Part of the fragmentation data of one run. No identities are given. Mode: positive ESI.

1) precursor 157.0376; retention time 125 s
90.9829 <11>, 92.0368 <9>, 97.9938 <50>, 98.9892 <17>, 106.9992 <100>, 107.9959 <15>, 116.0031 <46>, 125.0061 <15>, 137.0014 <33>, 146.0039 <23>

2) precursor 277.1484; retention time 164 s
157.0577 <6>, 158.9030 <7>, 165.0926 <7>, 175.9786 <7>, 195.0899 <10>, 197.1134 <7>, 259.1270 <7>, 259.9915 <23>, 261.9911 <28>, 275.0173 <100>

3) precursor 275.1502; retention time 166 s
107.0832 <15>, 195.0905 <43>, 197.1152 <27>, 209.1705 <16>, 259.9925 <100>, 260.9952 <15>, 261.9901 <58>, 262.9963 <16>, 273.1636 <18>, 273.1956 <17>

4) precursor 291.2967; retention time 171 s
125.0262 <26>, 160.1316 <81>, 233.1128 <48>, 234.1118 <36>, 243.1109 <41>, 253.1907 <26>, 273.2114 <52>, 275.1052 <31>, 289.1404 <100>, 289.1860 <50>

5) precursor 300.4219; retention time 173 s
98.0634 <60>, 123.1157 <56>, 140.1407 <100>, 156.1113 <70>, 173.1115 <74>, 217.0958 <58>, 220.1016 <74>, 238.1109 <64>, 292.8374 <64>, 298.1609 <58>

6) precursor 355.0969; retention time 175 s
175.0715 <17>, 275.0020 <22>, 275.1217 <17>, 276.0067 <32>, 327.2071 <17>, 337.9057 <32>, 339.9017 <30>, 340.9040 <18>, 341.9031 <31>, 352.9275 <100>

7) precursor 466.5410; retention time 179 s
145.1000 <22>, 199.1485 <24>, 223.1431 <26>, 337.2537 <44>, 412.2831 <100>, 413.2856 <29>, 425.6787 <20>, 430.2922 <88>, 431.2999 <37>, 448.3047 <22>

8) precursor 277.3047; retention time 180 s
105.0696 <57>, 139.0764 <30>, 165.0772 <33>, 191.8413 <40>, 195.0894 <33>, 257.1264 <30>, 259.9904 <37>, 261.9888 <45>, 275.0167 <100>, 275.1585 <41>

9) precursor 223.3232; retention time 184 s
105.0689 <84>, 153.1374 <100>, 155.1435 <58>, 160.1021 <65>, 164.0665 <54>, 185.0703 <57>, 195.0838 <54>, 197.0465 <54>, 207.1001 <82>, 207.1349 <70>

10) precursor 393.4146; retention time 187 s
119.0154 <84>, 179.1004 <58>, 186.9596 <57>, 205.1205 <54>, 261.1443 <73>, 277.1358 <88>, 359.2242 <69>, 361.2008 <81>, 391.1032 <50>, 391.2122 <100>

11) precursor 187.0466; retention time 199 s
128.0614 <13>, 129.0451 <12>, 135.1206 <11>, 138.9686 <14>, 145.0982 <11>, 156.0941 <14>, 168.9886 <12>, 169.0093 <12>, 170.1131 <16>, 184.9591 <100>

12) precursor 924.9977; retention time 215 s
188.0758 <7>, 277.9275 <8>, 298.1009 <8>, 512.2522 <7>, 638.4133 <7>, 735.2809 <7>, 789.9739 <10>, 848.4219 <7>, 922.0043 <100>, 923.0126 <19>

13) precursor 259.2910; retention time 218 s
95.0545 <46>, 119.0849 <61>, 145.0981 <67>, 159.1150 <67>, 162.9013 <49>, 179.9606 <46>, 181.1197 <61>, 213.9904 <61>, 219.1742 <100>, 257.1520 <85>

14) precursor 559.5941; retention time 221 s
171.1135 <51>, 177.0967 <51>, 189.0897 <56>, 249.1646 <51>, 345.1968 <100>, 385.0497 <55>, 425.2217 <53>, 427.2471 <97>, 443.2341 <74>, 557.3150 <62>

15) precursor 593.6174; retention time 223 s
193.0844 <8>, 245.1115 <20>, 275.1275 <10>, 345.1632 <10>, 359.1853 <9>, 361.1954 <11>, 459.2284 <14>, 461.2452 <10>, 527.2946 <8>, 591.3135 <100>

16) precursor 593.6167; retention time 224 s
245.1153 <12>, 275.1226 <12>, 277.1404 <9>, 361.1926 <8>, 459.2401 <9>, 461.2468 <9>, 477.2410 <8>, 557.3029 <9>, 560.2933 <8>, 591.3140 <100>

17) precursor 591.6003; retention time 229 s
175.0710 <100>, 189.0870 <78>, 219.0972 <60>, 259.1330 <56>, 261.1422 <55>, 275.1184 <78>, 389.2371 <59>, 459.2306 <82>, 559.2758 <57>, 559.3271 <55>

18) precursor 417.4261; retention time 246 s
178.0945 <20>, 234.1206 <100>, 285.1423 <38>, 293.1329 <26>, 330.1791 <38>, 331.1794 <22>, 359.1839 <20>, 371.1832 <73>, 372.1848 <24>, 399.2125 <50>

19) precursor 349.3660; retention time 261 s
135.0533 <65>, 147.1110 <65>, 182.0721 <57>, 186.9641 <93>, 215.1375 <70>, 273.1469 <100>, 315.1995 <80>, 331.0735 <65>, 333.2018 <61>, 347.2505 <57>

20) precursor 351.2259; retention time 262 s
155.0912 <6>, 195.1103 <5>, 206.1082 <6>, 215.0967 <5>, 221.0437 <5>, 257.0329 <5>, 273.1023 <5>, 311.0845 <5>, 331.0792 <7>, 349.1959 <100>

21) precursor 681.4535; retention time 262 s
271.1297 <4>, 351.0552 <100>, 352.0591 <22>, 353.0535 <95>, 354.0544 <15>, 355.0624 <3>, 369.0644 <18>, 370.0707 <7>, 371.0625 <20>, 372.0641 <4>

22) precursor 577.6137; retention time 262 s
245.1503 <19>, 313.1757 <100>, 314.1858 <18>, 327.1839 <19>, 328.2012 <20>, 395.2157 <19>, 398.0181 <17>, 445.2528 <39>, 446.2593 <33>, 575.3209 <31>

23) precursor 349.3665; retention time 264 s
121.1016 <25>, 145.1014 <28>, 175.1477 <23>, 177.1264 <19>, 261.3156 <18>, 271.1259 <26>, 301.2111 <21>, 329.2473 <19>, 330.0679 <40>, 331.0698 <100>

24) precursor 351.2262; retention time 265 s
332.0753 <3>, 349.1973 <100>

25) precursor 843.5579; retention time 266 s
523.0815 <56>, 531.0892 <45>, 532.0881 <53>, 677.1144 <51>, 677.6120 <43>, 678.1135 <100>, 678.6132 <63>, 679.1115 <67>, 679.6124 <50>, 680.1119 <37>

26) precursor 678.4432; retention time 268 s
351.0564 <100>, 352.0588 <12>, 353.0546 <59>, 354.0571 <5>, 369.0669 <13>, 370.0673 <2>, 371.0653 <10>

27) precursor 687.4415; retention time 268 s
231.1349 <7>, 353.0539 <95>, 354.0569 <100>, 355.0599 <14>, 361.2305 <9>, 371.0653 <12>, 372.0672 <22>, 525.1614 <8>, 684.1234 <19>, 685.1123 <9>

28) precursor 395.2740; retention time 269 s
133.1021 <4>, 145.0983 <6>, 351.0533 <11>, 352.0574 <18>, 353.0539 <100>, 354.0561 <15>, 355.0570 <3>, 369.0620 <5>, 370.0673 <6>, 371.0647 <19>

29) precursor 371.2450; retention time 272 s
91.0526 <11>, 121.0999 <13>, 143.0835 <12>, 147.1109 <14>, 213.1300 <10>, 231.1393 <10>, 329.0712 <76>, 331.0696 <100>, 332.0692 <12>, 351.0577 <13>

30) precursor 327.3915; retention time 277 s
117.0712 <59>, 133.0984 <63>, 137.0573 <81>, 145.0969 <79>, 157.1002 <49>, 197.0438 <51>, 231.1398 <100>, 232.1406 <59>, 249.1423 <50>, 277.1722 <64>

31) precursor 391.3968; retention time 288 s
193.0824 <60>, 233.1102 <23>, 247.1294 <23>, 351.0551 <95>, 352.0547 <40>, 353.0530 <100>, 354.0549 <22>, 357.2044 <20>, 369.0638 <60>, 371.0602 <20>

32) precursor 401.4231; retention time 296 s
219.0959 <48>, 220.1054 <20>, 229.1175 <35>, 259.1291 <32>, 313.1757 <20>, 314.1802 <100>, 315.1852 <30>, 331.1859 <28>, 355.1864 <34>, 356.1895 <20>

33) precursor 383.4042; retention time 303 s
148.0827 <27>, 162.0909 <26>, 165.1255 <27>, 207.0316 <31>, 211.0594 <37>, 219.0984 <26>, 309.2025 <100>, 310.1725 <46>, 321.0490 <26>, 366.2388 <31>

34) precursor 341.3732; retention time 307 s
119.0854 <30>, 199.1106 <23>, 249.1809 <51>, 277.1800 <100>, 278.1793 <26>, 279.1709 <35>, 297.1810 <36>, 323.1967 <39>, 339.0724 <58>, 339.1929 <31>

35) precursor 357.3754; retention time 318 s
169.1003 <13>, 189.0861 <11>, 229.1152 <12>, 230.1228 <11>, 299.1586 <11>, 310.1468 <12>, 311.1587 <100>, 312.1578 <15>, 339.1946 <14>, 343.2300 <14>

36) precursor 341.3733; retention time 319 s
161.0941 <23>, 161.1305 <29>, 167.0835 <26>, 231.1344 <31>, 273.1118 <23>, 279.1702 <56>, 323.1961 <62>, 325.2136 <23>, 339.0705 <33>, 339.1946 <100>

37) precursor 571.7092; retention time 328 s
116.0680 <30>, 174.0251 <22>, 286.0892 <19>, 299.1392 <18>, 336.3239 <19>, 380.3128 <100>, 381.3155 <34>, 417.1295 <18>, 451.1777 <22>, 482.5276 <18>

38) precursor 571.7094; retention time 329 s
151.1176 <17>, 205.1606 <18>, 207.1089 <16>, 336.3310 <19>, 380.3151 <100>, 381.3159 <45>, 393.1458 <17>, 401.1935 <19>, 439.3818 <16>, 440.3865 <23>

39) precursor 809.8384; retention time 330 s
219.0940 <15>, 227.0997 <6>, 239.1005 <12>, 259.1284 <33>, 285.1420 <15>, 353.1702 <6>, 371.1815 <21>, 383.2149 <7>, 417.2231 <100>, 418.2260 <28>

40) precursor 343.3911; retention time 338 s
111.0794 <29>, 143.0882 <31>, 145.0646 <27>, 149.0954 <35>, 213.1280 <37>, 231.1362 <27>, 235.1447 <47>, 297.1848 <100>, 325.2138 <32>, 341.2061 <52>

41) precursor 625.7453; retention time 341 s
158.9658 <52>, 199.9982 <51>, 265.1573 <47>, 304.0184 <56>, 322.2625 <50>, 347.0688 <52>, 377.1989 <53>, 380.3140 <100>, 381.3112 <64>, 525.2495 <53>

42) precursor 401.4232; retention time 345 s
178.0943 <62>, 179.0647 <45>, 219.0949 <61>, 229.1175 <48>, 231.1321 <44>, 259.1289 <100>, 274.1548 <54>, 353.1699 <66>, 385.2334 <50>, 399.2112 <74>

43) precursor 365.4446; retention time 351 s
119.0856 <40>, 159.1123 <33>, 166.0909 <46>, 211.1808 <43>, 303.2382 <40>, 318.2074 <52>, 346.2389 <46>, 347.2555 <44>, 348.2583 <60>, 363.2123 <100>

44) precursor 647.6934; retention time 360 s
131.0870 <18>, 387.1289 <18>, 398.2017 <18>, 408.1827 <25>, 433.2420 <43>, 434.2408 <19>, 524.2437 <19>, 548.3096 <100>, 549.3035 <62>, 612.2861 <22>

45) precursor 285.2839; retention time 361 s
105.0685 <59>, 119.0858 <53>, 130.0774 <59>, 152.0040 <59>, 153.0908 <59>, 175.1547 <63>, 210.1120 <61>, 241.1569 <100>, 265.1115 <53>, 269.3203 <56>

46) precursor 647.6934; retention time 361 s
134.0937 <14>, 290.1703 <17>, 389.2581 <13>, 398.1946 <13>, 424.1756 <16>, 433.2449 <27>, 434.2467 <14>, 507.2533 <15>, 548.3095 <100>, 549.3101 <29>

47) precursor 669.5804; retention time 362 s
331.2029 <31>, 523.1930 <91>, 525.2037 <50>, 539.2256 <51>, 553.2054 <53>, 554.2274 <32>, 568.2311 <100>, 569.2332 <31>, 667.3774 <40>, 667.4945 <34>

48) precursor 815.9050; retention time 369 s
158.0661 <8>, 179.0630 <12>, 219.0974 <37>, 273.1399 <10>, 331.1487 <22>, 332.1526 <9>, 417.2195 <10>, 419.1845 <8>, 419.2383 <100>, 420.2423 <22>

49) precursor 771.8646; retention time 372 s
179.0640 <68>, 186.9205 <65>, 208.9601 <72>, 219.0983 <63>, 299.0944 <68>, 403.2444 <88>, 419.2414 <100>, 709.2004 <72>, 737.3952 <69>, 768.4343 <69>

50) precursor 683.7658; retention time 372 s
153.1101 <95>, 158.1039 <88>, 215.9933 <88>, 285.9960 <86>, 288.9225 <86>, 309.1465 <89>, 355.0654 <100>, 410.3059 <91>, 468.0998 <88>, 619.3374 <95>

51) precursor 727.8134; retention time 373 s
187.1436 <100>, 213.0441 <82>, 270.1641 <80>, 315.2145 <79>, 323.1500 <79>, 361.2319 <77>, 389.1597 <80>, 455.2609 <100>, 496.2033 <80>, 665.2604 <82>

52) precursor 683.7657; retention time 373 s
177.0647 <79>, 179.1066 <92>, 271.1589 <92>, 305.0773 <85>, 311.1159 <79>, 337.2198 <79>, 371.1636 <85>, 383.0488 <77>, 469.7544 <100>, 676.7744 <77>

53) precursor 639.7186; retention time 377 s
156.0715 <54>, 163.1118 <62>, 182.9242 <57>, 291.1898 <54>, 387.2389 <54>, 483.2231 <55>, 501.7060 <67>, 533.2173 <57>, 549.2128 <100>, 561.3317 <59>

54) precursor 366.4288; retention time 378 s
111.0815 <63>, 170.9945 <68>, 171.1188 <63>, 212.1538 <62>, 277.1389 <63>, 301.1321 <71>, 303.2321 <100>, 319.2245 <82>, 327.2146 <64>, 349.2722 <87>

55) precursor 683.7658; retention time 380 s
131.0895 <84>, 137.0447 <92>, 217.0330 <91>, 316.1058 <100>, 335.1226 <84>, 403.2504 <97>, 439.2551 <89>, 490.3265 <84>, 542.6151 <87>, 598.3209 <94>

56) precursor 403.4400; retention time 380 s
143.0798 <19>, 147.0836 <19>, 153.0931 <20>, 213.9544 <19>, 273.1382 <19>, 275.1240 <47>, 313.1388 <43>, 315.1019 <20>, 385.2353 <30>, 401.2256 <100>

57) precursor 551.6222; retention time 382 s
111.0436 <80>, 156.0770 <79>, 173.0606 <64>, 179.0695 <63>, 222.0448 <71>, 287.1550 <61>, 405.0234 <61>, 439.1798 <63>, 465.2406 <100>, 523.2246 <62>

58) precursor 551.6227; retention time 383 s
155.0629 <78>, 171.0562 <81>, 184.1210 <80>, 200.1024 <84>, 253.1274 <83>, 270.3177 <88>, 330.6752 <78>, 386.6559 <77>, 465.2268 <100>, 466.2564 <97>

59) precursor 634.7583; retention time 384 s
129.1466 <66>, 185.0862 <59>, 226.9639 <61>, 233.1507 <59>, 247.0044 <66>, 282.1965 <59>, 283.2638 <73>, 301.1837 <61>, 573.4462 <59>, 617.4301 <100>

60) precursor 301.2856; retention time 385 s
123.0785 <100>, 131.0858 <58>, 135.0851 <53>, 175.1479 <69>, 175.8886 <52>, 189.1635 <72>, 227.1389 <75>, 267.2113 <68>, 285.2198 <64>, 299.6835 <52>

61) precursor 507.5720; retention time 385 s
178.0406 <100>, 215.1201 <93>, 235.1237 <98>, 259.0979 <81>, 268.1076 <75>, 287.1854 <81>, 306.2012 <75>, 353.1936 <76>, 381.2083 <90>, 401.1604 <76>

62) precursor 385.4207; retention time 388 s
144.1028 <53>, 239.0978 <52>, 263.1463 <54>, 267.1411 <52>, 309.1438 <46>, 341.2556 <50>, 342.2256 <50>, 358.2452 <47>, 368.2682 <48>, 383.2162 <100>

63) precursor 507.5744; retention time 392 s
111.0518 <42>, 155.0664 <46>, 183.0937 <46>, 217.1970 <48>, 229.1122 <43>, 290.0755 <54>, 375.1881 <100>, 381.1858 <60>, 435.2479 <41>, 443.0242 <43>

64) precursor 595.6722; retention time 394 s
158.9658 <100>, 176.1288 <90>, 225.1509 <97>, 243.1201 <83>, 313.1655 <86>, 331.6744 <90>, 337.2419 <97>, 374.1098 <83>, 438.6752 <90>, 446.2676 <98>

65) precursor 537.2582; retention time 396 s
171.1419 <10>, 199.1433 <15>, 362.0128 <9>, 400.9925 <19>, 459.0117 <69>, 460.0172 <24>, 461.0094 <100>, 462.0139 <16>, 463.0076 <36>, 482.2873 <9>

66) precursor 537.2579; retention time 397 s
159.1155 <12>, 175.1452 <9>, 217.1599 <18>, 227.0359 <9>, 239.1417 <9>, 459.0122 <66>, 460.0164 <15>, 461.0119 <100>, 462.0262 <18>, 463.0095 <17>

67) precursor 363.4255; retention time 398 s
139.1123 <60>, 157.0960 <82>, 158.1015 <73>, 193.0825 <88>, 195.1014 <100>, 247.1107 <67>, 281.0716 <68>, 286.3058 <75>, 317.2375 <73>, 343.2113 <79>

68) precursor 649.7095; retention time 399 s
207.0986 <47>, 208.1048 <15>, 237.1215 <13>, 292.1831 <12>, 337.2325 <100>, 338.2395 <36>, 435.2614 <19>, 507.2776 <12>, 523.2541 <20>, 550.3255 <45>

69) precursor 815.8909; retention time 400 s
139.1210 <7>, 203.1028 <6>, 221.1119 <37>, 225.1243 <6>, 259.1282 <23>, 260.1312 <6>, 418.7939 <7>, 419.2394 <100>, 420.0082 <7>, 420.2391 <25>

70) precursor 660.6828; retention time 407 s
134.9771 <55>, 139.0599 <48>, 280.1313 <67>, 327.1892 <50>, 472.2681 <47>, 561.2938 <100>, 562.2963 <88>, 601.7472 <49>, 618.8282 <51>, 657.3571 <48>

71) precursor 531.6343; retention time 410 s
151.0784 <4>, 278.2041 <7>, 289.1452 <4>, 376.9438 <3>, 404.2750 <100>, 405.2801 <31>, 406.1653 <3>, 406.2848 <4>, 463.0853 <4>, 529.3015 <3>

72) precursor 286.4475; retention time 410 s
59.9852 <66>, 113.1333 <47>, 121.1016 <53>, 160.1143 <52>, 178.9443 <49>, 211.0623 <59>, 231.7551 <51>, 245.1851 <82>, 283.1464 <47>, 284.2918 <100>

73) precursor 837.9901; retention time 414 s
226.9539 <27>, 364.2085 <27>, 380.3135 <44>, 455.3828 <37>, 501.2516 <34>, 567.4338 <100>, 568.4384 <30>, 621.4808 <36>, 679.4825 <33>, 835.5707 <27>

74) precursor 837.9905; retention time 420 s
201.1256 <32>, 226.9495 <29>, 380.3123 <57>, 439.3906 <60>, 440.3925 <48>, 566.4650 <30>, 567.4370 <45>, 607.4653 <100>, 608.4788 <46>, 661.5046 <47>

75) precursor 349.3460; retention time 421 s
147.1116 <73>, 192.1801 <50>, 208.9113 <45>, 227.1077 <44>, 270.3124 <66>, 271.3168 <52>, 291.1404 <45>, 305.2407 <47>, 331.0839 <50>, 347.1823 <100>

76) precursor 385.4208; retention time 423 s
167.0745 <25>, 219.0981 <98>, 220.1019 <41>, 225.1718 <32>, 238.0770 <30>, 273.1450 <29>, 309.1998 <100>, 335.1915 <25>, 383.2183 <40>, 383.2734 <30>

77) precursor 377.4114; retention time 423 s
105.0687 <40>, 147.1166 <72>, 157.0998 <64>, 199.1449 <85>, 217.0223 <39>, 279.0670 <100>, 297.0815 <61>, 299.0822 <64>, 301.1525 <41>, 361.9979 <40>

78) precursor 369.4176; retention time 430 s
95.0854 <42>, 109.1043 <47>, 179.1227 <57>, 271.1002 <50>, 307.2151 <43>, 311.1968 <44>, 326.2447 <57>, 327.2318 <45>, 367.1498 <52>, 367.2824 <100>

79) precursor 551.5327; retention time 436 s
145.0954 <57>, 284.9505 <47>, 421.1991 <64>, 461.2385 <72>, 463.2090 <60>, 472.2935 <60>, 481.2595 <63>, 491.2471 <60>, 523.2604 <89>, 524.2772 <100>

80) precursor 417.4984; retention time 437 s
151.9991 <71>, 216.9299 <71>, 221.1161 <100>, 224.9267 <77>, 235.0915 <66>, 257.1441 <67>, 287.1646 <71>, 323.2844 <69>, 384.6818 <71>, 415.2453 <85>

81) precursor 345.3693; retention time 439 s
109.1004 <68>, 141.0873 <69>, 161.0926 <68>, 211.1489 <72>, 213.1312 <74>, 235.1234 <70>, 241.1940 <76>, 325.2267 <87>, 327.2309 <85>, 343.1320 <100>

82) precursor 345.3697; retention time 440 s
123.0803 <57>, 222.7836 <64>, 249.1828 <70>, 250.1980 <68>, 270.3096 <67>, 275.1579 <95>, 279.1927 <57>, 287.1987 <100>, 320.6784 <68>, 343.2095 <85>

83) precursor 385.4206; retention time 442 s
177.0883 <7>, 218.1235 <11>, 257.1505 <32>, 258.1537 <13>, 261.1475 <9>, 297.1799 <9>, 298.1887 <100>, 299.1950 <16>, 315.1916 <10>, 339.1902 <8>

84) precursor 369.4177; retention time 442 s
163.1144 <39>, 174.1224 <37>, 255.1226 <35>, 263.1008 <39>, 263.1556 <34>, 315.2254 <38>, 327.1928 <37>, 344.2427 <33>, 351.2256 <37>, 367.2256 <100>

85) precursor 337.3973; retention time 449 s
110.0318 <8>, 121.0586 <8>, 193.1194 <15>, 194.1245 <8>, 222.1588 <25>, 223.1619 <9>, 235.1269 <6>, 237.1412 <11>, 263.1598 <100>, 319.2222 <18>

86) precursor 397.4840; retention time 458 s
177.2081 <84>, 187.0106 <82>, 205.1326 <82>, 210.1098 <69>, 223.1302 <100>, 258.1286 <78>, 331.2619 <78>, 331.9178 <82>, 334.7186 <71>, 340.2637 <71>

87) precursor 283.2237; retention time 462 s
97.9688 <57>, 121.0973 <61>, 126.9760 <54>, 158.1065 <57>, 159.1151 <100>, 173.9937 <60>, 184.0320 <56>, 211.0566 <52>, 219.2105 <53>, 225.2525 <62>

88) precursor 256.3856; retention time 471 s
158.9608 <58>, 172.9952 <58>, 179.9626 <67>, 188.9856 <77>, 190.0045 <83>, 202.1227 <80>, 215.2018 <70>, 228.1886 <100>, 232.0158 <78>, 254.1763 <66>

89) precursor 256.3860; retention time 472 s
102.0910 <79>, 137.1284 <52>, 150.1066 <73>, 167.1388 <54>, 185.9724 <58>, 206.1539 <52>, 218.2070 <80>, 225.1420 <100>, 235.1449 <62>, 239.1436 <55>

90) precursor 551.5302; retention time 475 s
117.0869 <53>, 128.9543 <60>, 158.9584 <55>, 226.9551 <100>, 246.1110 <67>, 264.9146 <53>, 268.1664 <73>, 356.9118 <52>, 505.2492 <78>, 522.2366 <92>

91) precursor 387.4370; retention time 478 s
204.1098 <9>, 217.1194 <33>, 218.1227 <8>, 258.1579 <60>, 259.1597 <15>, 275.1621 <8>, 299.1604 <100>, 300.1643 <13>, 369.2368 <20>, 385.2325 <7>

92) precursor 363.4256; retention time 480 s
234.1572 <100>, 235.1588 <11>, 263.1575 <9>, 274.1548 <6>, 275.1604 <84>, 276.1652 <17>, 283.0853 <7>, 345.2364 <13>, 346.2449 <16>, 361.2346 <10>

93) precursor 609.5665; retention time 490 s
291.2430 <46>, 477.2256 <47>, 521.2511 <69>, 531.2374 <52>, 541.2121 <53>, 550.2564 <55>, 559.2382 <50>, 560.2389 <100>, 577.2513 <54>, 592.2822 <55>

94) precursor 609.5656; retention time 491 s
476.2208 <49>, 486.2013 <41>, 503.2410 <47>, 518.2325 <40>, 521.2549 <42>, 531.2356 <100>, 532.2370 <49>, 550.2567 <94>, 559.2295 <67>, 591.2611 <79>

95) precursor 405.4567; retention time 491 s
105.0709 <77>, 202.1683 <72>, 205.1213 <83>, 229.1759 <80>, 235.0766 <84>, 237.0712 <69>, 283.0867 <100>, 360.8978 <84>, 391.3383 <75>, 403.2520 <98>

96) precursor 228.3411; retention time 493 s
46.9420 <91>, 128.9455 <70>, 139.0013 <67>, 143.9523 <84>, 145.8540 <72>, 145.9286 <100>, 146.9374 <88>, 150.0945 <91>, 187.1167 <74>, 201.2271 <81>

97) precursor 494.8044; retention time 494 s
119.0892 <66>, 226.9502 <100>, 257.1258 <66>, 288.9205 <76>, 355.2198 <64>, 360.0665 <60>, 373.1949 <64>, 405.2361 <59>, 480.1407 <67>, 493.2450 <67>

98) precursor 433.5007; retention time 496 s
144.1051 <33>, 195.0682 <42>, 226.9504 <100>, 252.8839 <34>, 297.9948 <41>, 398.3242 <37>, 411.2463 <39>, 415.2788 <80>, 416.2896 <64>, 430.3969 <37>

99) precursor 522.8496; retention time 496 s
135.0488 <92>, 205.0813 <84>, 271.3165 <84>, 277.1455 <100>, 432.8648 <80>, 443.8544 <80>, 489.2962 <76>, 493.8490 <88>, 520.5783 <96>, 521.3492 <76>

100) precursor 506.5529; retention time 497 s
161.0726 <15>, 203.1084 <16>, 253.0831 <16>, 292.1126 <16>, 333.1512 <16>, 404.8273 <16>, 446.2854 <100>, 447.2899 <60>, 461.0241 <16>, 463.3297 <16>

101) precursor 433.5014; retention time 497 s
210.1615 <36>, 226.9481 <92>, 252.1818 <34>, 290.9812 <36>, 309.0560 <34>, 320.8676 <32>, 352.2855 <31>, 387.2484 <40>, 415.2796 <100>, 416.2802 <54>

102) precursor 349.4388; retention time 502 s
140.9551 <69>, 205.9710 <75>, 226.9428 <80>, 241.0582 <73>, 275.1711 <79>, 281.3213 <70>, 297.2804 <75>, 300.1898 <72>, 345.2349 <72>, 346.2392 <100>

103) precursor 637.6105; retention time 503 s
178.0961 <12>, 362.9326 <19>, 430.9214 <15>, 517.2533 <12>, 561.2462 <100>, 562.2478 <55>, 563.2572 <25>, 573.2501 <13>, 574.2528 <12>, 635.1950 <14>

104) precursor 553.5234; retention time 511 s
121.0623 <71>, 257.0331 <51>, 286.1411 <65>, 310.9443 <68>, 420.1856 <74>, 426.8540 <60>, 465.2292 <64>, 470.2036 <60>, 478.8290 <70>, 551.3448 <100>

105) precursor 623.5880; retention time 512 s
485.2367 <37>, 503.2434 <56>, 517.2175 <36>, 531.2361 <79>, 550.2482 <88>, 551.2631 <100>, 552.2560 <40>, 559.2323 <55>, 560.2353 <48>, 605.2709 <39>

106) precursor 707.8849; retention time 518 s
165.0903 <3>, 177.1229 <3>, 235.1288 <71>, 236.1336 <11>, 320.2628 <3>, 347.1700 <2>, 348.2621 <5>, 365.2656 <100>, 366.2681 <22>, 367.2706 <7>

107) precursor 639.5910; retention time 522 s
466.2397 <42>, 467.2361 <34>, 494.2695 <58>, 521.2518 <43>, 522.2402 <34>, 538.2551 <100>, 539.2667 <51>, 548.2387 <33>, 565.2429 <70>, 566.2476 <43>

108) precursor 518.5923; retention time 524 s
158.9635 <66>, 173.1315 <73>, 310.1801 <77>, 406.2421 <93>, 430.6942 <69>, 450.2704 <75>, 480.2497 <63>, 484.2303 <69>, 515.3865 <100>, 516.3549 <62>

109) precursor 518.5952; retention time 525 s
151.8744 <63>, 207.0123 <67>, 220.9403 <61>, 254.1415 <80>, 288.9348 <68>, 379.3238 <63>, 501.3900 <62>, 507.3467 <66>, 516.3579 <87>, 516.3943 <100>

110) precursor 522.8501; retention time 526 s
167.1053 <78>, 226.9600 <86>, 292.7044 <84>, 299.0567 <87>, 318.7714 <87>, 322.1267 <76>, 439.2254 <78>, 459.4827 <87>, 520.3025 <100>, 521.2713 <84>

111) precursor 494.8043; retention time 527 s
133.0858 <73>, 166.0909 <100>, 220.9342 <74>, 226.9480 <92>, 299.1290 <76>, 314.2686 <73>, 405.1233 <86>, 413.2375 <79>, 420.2646 <74>, 453.2046 <73>

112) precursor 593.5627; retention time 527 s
226.9562 <20>, 320.1299 <18>, 448.2158 <26>, 460.2155 <23>, 461.2265 <32>, 492.2557 <34>, 505.2213 <29>, 533.2569 <100>, 534.2588 <65>, 560.2620 <22>

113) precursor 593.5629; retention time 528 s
431.1822 <24>, 446.2134 <20>, 447.2157 <22>, 461.2310 <29>, 462.2285 <21>, 487.2430 <20>, 505.2198 <49>, 506.2153 <19>, 533.2552 <100>, 534.2606 <51>

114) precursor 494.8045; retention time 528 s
157.0851 <48>, 196.9765 <46>, 226.9452 <100>, 242.2761 <80>, 270.3213 <49>, 362.9227 <48>, 415.2630 <48>, 450.1775 <45>, 476.2768 <48>, 484.8523 <47>

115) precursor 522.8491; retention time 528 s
143.0799 <93>, 189.1500 <96>, 194.9376 <100>, 215.0969 <89>, 270.3145 <80>, 283.8269 <80>, 350.2384 <100>, 469.2120 <100>, 500.1836 <89>, 521.2358 <93>

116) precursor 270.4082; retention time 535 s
158.9608 <49>, 159.1163 <100>, 160.1521 <55>, 189.0102 <76>, 209.1012 <54>, 219.0543 <68>, 230.9289 <49>, 252.2069 <66>

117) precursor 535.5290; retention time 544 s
119.0849 <69>, 173.1498 <62>, 435.2466 <100>, 447.2192 <79>, 463.2846 <67>, 491.2305 <60>, 507.2751 <78>, 517.5764 <64>, 533.2561 <67>, 533.3162 <72>

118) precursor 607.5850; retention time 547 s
226.9456 <20>, 434.2438 <15>, 459.2167 <17>, 461.2350 <21>, 506.2482 <15>, 517.2619 <14>, 533.2545 <100>, 534.2560 <45>, 535.2687 <66>, 536.2715 <44>

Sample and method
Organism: Cyanobacteria
MS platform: maXis
Preparation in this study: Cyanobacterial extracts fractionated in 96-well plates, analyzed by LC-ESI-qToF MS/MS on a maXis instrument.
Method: LC-ESI-qToF MS/MS, maXis
Dataset: Cyanobacteria
